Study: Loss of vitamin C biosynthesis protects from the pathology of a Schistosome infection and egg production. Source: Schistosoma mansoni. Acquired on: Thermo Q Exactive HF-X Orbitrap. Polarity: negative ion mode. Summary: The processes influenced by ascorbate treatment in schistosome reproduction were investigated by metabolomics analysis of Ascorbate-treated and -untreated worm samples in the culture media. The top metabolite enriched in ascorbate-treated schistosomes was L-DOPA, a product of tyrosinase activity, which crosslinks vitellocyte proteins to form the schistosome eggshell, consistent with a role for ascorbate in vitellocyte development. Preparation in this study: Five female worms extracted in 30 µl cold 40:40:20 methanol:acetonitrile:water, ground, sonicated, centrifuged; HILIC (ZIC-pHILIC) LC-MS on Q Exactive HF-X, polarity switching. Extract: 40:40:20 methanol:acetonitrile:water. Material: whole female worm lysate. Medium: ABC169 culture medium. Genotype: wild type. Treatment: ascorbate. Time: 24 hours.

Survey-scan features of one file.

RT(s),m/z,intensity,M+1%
76,187.134,1.0e7,-
76,285.207,6.6e6,-
76,838.561,6.5e6,47
76,249.033,6.1e6,-
76,350.198,5.1e6,-
76,197.118,4.7e6,-
76,229.145,4.4e6,-
76,215.129,4.2e6,-
76,243.197,3.8e6,-
76,834.528,3.2e6,-
76,201.150,3.2e6,-
77,213.150,3.0e7,13
77,135.971,4.0e6,-
78,157.123,3.9e8,0
78,248.080,2.2e8,21
78,155.108,1.6e8,8
78,192.049,7.5e7,9
78,333.092,4.6e7,21
78,158.127,3.5e7,-
78,255.088,3.2e7,20
78,241.072,2.0e7,22
78,289.102,1.7e7,-
78,262.096,1.5e7,-
78,249.078,1.5e7,31
78,173.118,1.3e7,-
78,199.134,1.2e7,14
78,227.129,1.1e7,-
78,241.145,8.0e6,-
78,169.087,7.0e6,12
78,277.156,6.9e6,-
78,221.082,5.2e6,-
78,243.160,3.7e6,-
78,201.113,3.6e6,-
78,257.139,3.6e6,-
78,497.167,3.5e6,49
78,464.314,3.5e6,-
78,269.103,3.3e6,-
78,177.092,3.2e6,-
78,99.045,3.2e6,-
79,135.045,1.6e8,-
79,129.092,6.6e7,-
79,599.320,6.2e7,25
79,115.076,5.7e7,-
79,143.108,4.1e7,8
79,101.061,2.1e7,6
79,554.346,1.2e7,-
79,185.082,1.1e7,7
79,480.309,9.9e6,23
79,582.378,9.7e6,36
79,436.283,8.6e6,-
79,185.118,7.1e6,-
79,187.098,5.1e6,-
79,242.176,5.0e6,-
79,127.076,4.8e6,-
79,141.092,4.5e6,-
79,508.341,4.0e6,-
79,199.098,3.5e6,-
79,163.076,3.3e6,-
80,143.071,5.2e6,-
80,113.061,3.2e6,-
81,101.061,2.6e7,5
81,129.093,2.3e7,-
82,205.160,2.9e7,-
83,129.056,1.0e7,5
83,99.009,7.9e6,-
83,131.035,4.6e6,5
83,101.024,3.8e6,-
85,119.035,8.3e6,-
90,135.045,1.5e8,-
91,218.103,6.9e6,6
94,205.160,2.2e7,-
94,157.123,8.9e6,-
95,101.061,1.6e7,-
95,114.936,7.4e6,-
96,135.045,1.7e8,9
97,117.056,6.1e6,-
97,99.009,5.0e6,-
98,119.035,9.4e6,-
98,87.045,6.7e6,-
102,87.045,6.8e6,-
103,114.936,1.2e7,-
105,135.045,9.4e7,-
105,87.045,6.8e6,-
105,167.837,3.8e6,-
105,169.834,3.2e6,-
107,101.061,9.0e6,-
111,94.981,6.8e6,-
112,114.936,3.7e7,-
112,166.054,4.2e6,9
116,108.996,6.0e6,-
118,87.045,6.9e6,-
118,125.900,3.6e6,-
119,255.233,1.2e8,-
119,114.936,5.1e7,-
119,94.981,2.6e7,-
119,141.017,7.9e6,5
119,147.947,6.9e6,-
123,135.045,7.0e7,-
123,135.945,8.5e6,3
123,157.123,5.8e6,-
124,155.002,1.2e7,-
130,123.902,1.5e7,-
130,141.017,7.9e6,-
130,135.945,7.5e6,-
130,117.056,6.1e6,-
130,157.123,5.7e6,-
130,206.960,4.4e6,-
131,147.947,6.8e6,4
132,94.981,1.9e7,-
133,94.981,1.8e7,-
133,87.045,7.7e6,-
133,311.169,7.0e6,19
133,325.184,6.9e6,22
133,339.200,5.4e6,-
133,297.153,3.2e6,-
135,116.934,5.9e7,-
137,114.936,1.1e8,-
137,165.019,1.0e7,-
139,173.950,8.5e6,-
139,141.017,7.6e6,-
139,205.160,4.6e6,-
145,114.936,1.6e8,-
145,205.867,4.9e6,-
147,94.981,1.5e7,-
147,203.869,8.0e6,-
147,101.061,5.9e6,-
148,116.934,7.6e7,-
148,123.902,1.9e7,1
148,127.040,8.2e6,-
148,149.905,5.6e6,-
148,212.835,3.0e6,-
149,87.045,7.4e6,-
152,114.936,1.1e8,-
153,173.950,9.6e6,-
153,141.017,6.5e6,-
153,206.960,5.6e6,5
153,175.948,4.2e6,-
154,114.936,1.9e8,-
155,129.092,9.4e6,8
156,203.869,1.0e7,3
156,173.949,7.8e6,-
157,147.947,9.4e6,-
157,207.012,6.6e6,-
157,244.029,6.5e6,9
157,130.931,4.2e6,-
157,149.945,4.1e6,4
158,114.936,1.6e8,2
158,192.049,8.4e6,19
160,115.076,2.3e7,14
161,135.971,6.7e7,2
161,192.049,2.6e7,6
161,207.012,2.1e7,9
161,333.092,1.6e7,17
161,129.056,1.3e7,-
161,582.378,7.1e6,33
161,180.034,6.1e6,-
161,283.119,4.6e6,11
161,173.118,4.6e6,-
161,289.102,4.4e6,15
161,187.098,4.2e6,-
161,163.076,4.0e6,-
161,127.076,3.6e6,-
161,185.028,3.6e6,-
161,508.341,3.1e6,22
162,171.012,1.8e8,7
162,248.080,1.3e8,25
162,115.076,6.0e7,5
162,255.088,1.9e7,20
162,101.061,1.9e7,4
162,185.082,1.5e7,10
162,241.072,1.3e7,21
162,249.078,1.0e7,27
162,554.346,9.4e6,26
162,145.087,8.9e6,-
162,885.551,7.9e6,47
162,262.096,6.1e6,28
162,242.176,5.0e6,-
162,149.061,4.8e6,-
162,139.007,4.6e6,-
162,277.156,4.5e6,14
162,239.051,4.4e6,-
162,137.024,4.2e6,-
162,157.087,4.1e6,-
162,243.171,3.4e6,-
162,195.066,3.3e6,-
162,199.098,3.1e6,-
162,113.061,3.1e6,-
163,135.045,3.6e8,8
163,436.283,2.3e7,23
163,480.310,2.1e7,24
163,165.019,8.2e6,11
163,464.315,7.1e6,21
163,462.299,5.5e6,-
163,506.325,4.1e6,36
163,528.309,3.2e6,-
164,87.045,1.1e7,5
164,452.278,5.4e6,25
165,94.981,2.3e7,-
166,87.045,1.3e7,-
170,94.981,3.1e7,-
170,233.104,4.6e6,-
171,135.045,1.8e8,-
173,135.045,1.7e8,-
174,87.045,1.1e7,-
174,166.054,3.4e6,-
175,94.981,2.4e7,-
179,119.035,3.5e6,-
181,87.045,9.9e6,-
181,141.017,6.4e6,-
186,155.002,1.0e7,-
188,135.045,1.9e8,0
188,353.049,5.4e7,20
188,101.061,7.5e6,-
188,135.945,7.5e6,-
189,117.056,8.4e6,-
189,99.009,6.2e6,-
192,94.981,2.2e7,-
192,135.971,8.2e6,2
192,119.035,4.2e6,-
194,121.030,1.5e7,-
195,87.045,9.8e6,-
195,135.945,5.7e6,4
195,111.020,4.7e6,5
195,131.035,4.2e6,-
196,599.320,3.8e7,31
196,94.981,2.1e7,-
196,121.030,1.5e7,-
199,101.061,4.3e6,-
200,94.981,1.8e7,-
200,176.093,3.6e6,-
202,87.045,9.9e6,-
203,94.981,1.5e7,-
207,87.045,9.4e6,-
210,121.030,8.9e6,-
210,87.045,7.3e6,-
210,119.035,6.2e6,-
212,121.030,1.4e7,-
212,87.045,8.8e6,-
212,135.971,4.7e6,-
212,85.030,4.6e6,-
212,101.061,3.4e6,-
215,85.030,5.9e6,-
216,121.030,8.8e6,-
218,87.045,5.1e6,-
223,119.035,5.1e6,-
223,133.992,3.7e6,-
226,87.045,4.4e6,-
228,87.045,7.2e6,-
230,85.030,6.2e6,3
232,133.992,7.9e6,2
236,129.056,6.1e6,-
237,128.942,8.6e6,-
237,85.030,5.0e6,-
239,128.942,1.1e7,1
239,131.035,3.5e6,-
241,85.030,5.0e6,-
241,117.056,4.4e6,4
241,101.061,3.5e6,-
242,255.233,1.2e7,-
242,128.942,9.4e6,1
247,119.035,7.8e6,-
249,134.047,5.0e6,5
258,141.017,7.1e6,-
258,119.035,6.9e6,-
261,87.009,4.0e6,-
262,141.017,1.0e7,-
267,156.991,3.7e6,5
268,87.009,1.4e7,-
270,87.009,1.8e7,-
273,119.035,8.6e6,-
275,87.009,2.9e7,0
275,164.072,3.9e6,-
277,87.009,2.5e7,0
278,141.017,1.3e7,-
278,119.035,1.0e7,-
278,217.119,3.9e6,-
281,87.009,2.5e7,-
281,164.072,6.4e6,-
283,130.087,9.1e6,-
284,141.017,1.4e7,4
284,164.072,8.4e6,-
285,119.035,1.1e7,-
288,255.233,1.3e7,-
288,156.991,4.2e6,-
289,130.087,1.1e7,-
296,130.087,2.1e7,-
298,141.017,1.4e7,-
298,119.035,1.2e7,4
298,146.966,7.0e6,-
298,87.009,3.1e6,-
299,164.072,4.1e7,9
299,237.092,4.1e6,-
300,141.017,1.5e7,-
306,89.024,3.4e6,-
308,130.087,5.6e7,-
309,176.093,1.5e7,7
309,141.017,1.2e7,-
309,218.104,4.1e6,9
312,89.024,5.8e7,5
312,119.035,1.4e7,-
314,89.024,1.2e8,3
316,89.024,2.4e8,-
316,130.087,6.9e7,0
317,89.024,2.9e8,-
317,94.981,3.3e7,-
317,131.091,4.6e6,-
318,187.042,1.0e8,6
318,130.087,8.2e7,0
318,186.046,2.6e7,5
318,176.093,2.0e7,-
320,89.024,8.3e8,3
322,89.024,4.1e8,0
323,89.024,8.5e8,0
323,94.981,1.8e8,-
324,308.048,7.6e6,10
325,89.024,1.1e9,0
325,90.028,3.4e7,-
326,94.981,3.9e8,1
326,130.087,3.6e7,-
327,212.951,4.9e6,-
329,89.024,1.0e9,-
329,94.981,4.5e8,1
330,89.024,7.0e8,3
330,79.957,3.9e7,-
331,190.969,8.7e6,-
332,89.024,7.5e8,3
332,94.981,3.4e8,-
332,136.040,1.5e8,6
332,130.087,3.7e7,-
332,87.009,4.2e6,-
333,237.092,1.6e8,-
333,355.062,4.7e6,-
338,94.981,3.5e8,-
338,79.957,2.3e7,-
338,189.040,1.9e7,-
338,333.080,7.8e6,10
338,148.044,7.7e6,4
338,287.058,5.2e6,-
338,293.028,4.3e6,-
338,237.023,3.6e6,-
338,237.084,3.1e6,-
338,285.029,3.1e6,-
339,89.024,2.0e8,-
339,128.036,1.6e7,-
339,119.035,1.4e7,-
340,89.024,1.7e8,-
341,94.981,4.8e7,-
342,237.091,3.8e8,8
342,128.035,4.3e7,-
342,116.072,1.7e7,4
342,475.190,8.9e6,-
344,128.036,2.4e7,8
346,237.091,2.9e8,-
346,89.024,8.8e7,-
346,189.041,3.1e7,-
346,255.233,1.3e7,-
346,195.061,7.4e6,-
346,233.017,4.4e6,-
346,497.172,4.2e6,-
346,105.019,4.2e6,-
346,114.056,4.1e6,-
351,89.024,6.7e7,-
351,237.092,4.2e7,8
351,94.981,2.9e7,-
351,128.035,1.4e7,-
351,233.016,1.1e7,-
351,255.233,1.1e7,-
351,116.072,1.0e7,-
351,226.996,5.8e6,-
351,283.264,5.7e6,-
351,295.050,3.2e6,-
352,135.030,6.5e6,-
352,189.041,3.7e6,8
352,256.060,3.7e6,8
355,89.024,6.9e7,3
355,130.087,3.9e6,-
356,136.040,1.2e7,-
356,235.014,1.0e7,-
356,96.970,9.1e6,-
356,165.019,7.3e6,8
356,148.015,6.2e6,-
356,215.006,3.9e6,-
356,135.971,3.5e6,-
356,142.999,3.2e6,6
359,114.056,7.4e7,5
360,114.056,8.4e7,5
360,116.072,1.6e7,-
360,255.233,1.1e7,16
360,128.035,1.0e7,-
360,283.264,6.1e6,16
362,115.059,4.3e6,-
364,89.025,3.2e7,-
365,115.059,3.7e6,-
368,89.024,3.7e7,0
368,128.035,8.9e6,-
368,180.067,3.5e6,-
373,114.056,2.6e8,0
373,94.981,5.7e6,-
374,116.072,3.3e7,5
375,255.233,1.5e7,16
